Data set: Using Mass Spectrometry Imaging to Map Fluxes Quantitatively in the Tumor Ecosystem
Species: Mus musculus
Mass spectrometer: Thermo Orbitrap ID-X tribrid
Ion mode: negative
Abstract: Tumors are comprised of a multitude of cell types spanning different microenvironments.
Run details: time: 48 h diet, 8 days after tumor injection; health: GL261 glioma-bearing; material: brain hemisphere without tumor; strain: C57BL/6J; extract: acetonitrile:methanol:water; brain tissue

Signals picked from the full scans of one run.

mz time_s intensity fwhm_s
820.574 223 3.2e3 13
168.050 223 3.0e3 19
116.934 223 2.8e3 9
338.895 223 2.2e3 30
450.949 223 2.0e3 32
134.973 223 2.0e3 30
508.221 223 1.9e3 43
154.087 223 1.8e3 55
328.964 223 1.7e3 23
236.953 223 1.7e3 19
347.026 223 1.6e3 30
96.960 223 1.4e3 45
205.160 223 1.3e3 34
521.733 223 1.3e3 23
93.001 225 2.6e4 53
236.005 225 2.6e4 34
219.015 225 1.2e4 90
171.066 225 9.5e3 11
147.030 225 9.3e3 34
190.036 225 9.1e3 23
372.971 225 5.8e3 32
414.876 225 5.5e3 30
149.045 225 5.3e3 19
102.020 225 4.7e3 19
105.019 225 4.1e3 8
178.051 225 3.8e3 79
155.046 225 3.6e3 19
227.202 225 3.6e3 100
350.860 225 3.6e3 23
99.020 225 3.3e3 41
87.003 225 3.0e3 13
253.217 225 2.9e3 64
731.699 225 2.9e3 13
91.040 225 2.4e3 41
197.958 225 2.3e3 36
365.036 225 2.3e3 21
277.931 225 2.1e3 34
89.941 225 2.1e3 13
413.879 225 2.0e3 34
308.956 225 1.7e3 23
298.913 225 1.6e3 21
416.873 225 1.5e3 26
290.945 225 1.4e3 26
468.958 225 1.4e3 19
99.009 226 2.5e4 19
195.906 226 9.2e3 30
87.009 226 7.4e3 9
88.040 226 6.5e3 34
96.985 226 5.2e3 13
79.030 226 2.8e3 17
118.927 226 2.1e3 32
145.014 228 1.2e4 17
117.929 228 8.4e3 25
101.061 228 4.1e3 62
522.237 228 4.0e3 28
192.911 228 3.4e3 25
546.937 228 2.2e3 23
100.926 228 1.6e3 47
401.057 228 1.6e3 19
347.823 228 1.5e3 30
177.903 228 1.3e3 32
75.962 230 1.9e4 78
99.926 230 1.7e4 43
96.970 230 5.0e3 15
102.056 230 4.8e3 41
90.028 230 4.8e3 11
93.019 230 4.0e3 32
253.031 230 3.9e3 36
171.139 230 3.5e3 24
162.982 230 2.7e3 73
294.993 230 2.3e3 21
93.973 230 2.3e3 53
124.040 230 1.8e3 26
274.881 230 1.5e3 30
213.186 230 1.3e3 79
105.019 232 1.5e4 9
151.024 232 9.8e3 8
130.931 232 7.5e3 19
108.020 232 5.6e3 8
78.967 232 5.4e3 24
142.998 232 4.0e3 9
187.097 232 1.8e3 28
131.035 232 1.6e3 60
632.173 232 1.4e3 43
717.023 232 1.3e3 17
707.680 234 6.4e3 15
114.936 234 5.9e3 45
345.023 234 5.5e3 19
125.900 234 5.0e3 11
78.706 234 4.1e3 15
137.036 234 2.6e3 26
717.693 236 1.4e4 15
709.685 236 1.1e4 21
134.893 236 7.8e3 8
707.674 236 7.3e3 17
708.008 236 7.2e3 15
342.567 236 5.9e3 13
78.958 236 4.9e3 13
78.743 236 4.4e3 17
228.988 236 4.1e3 22
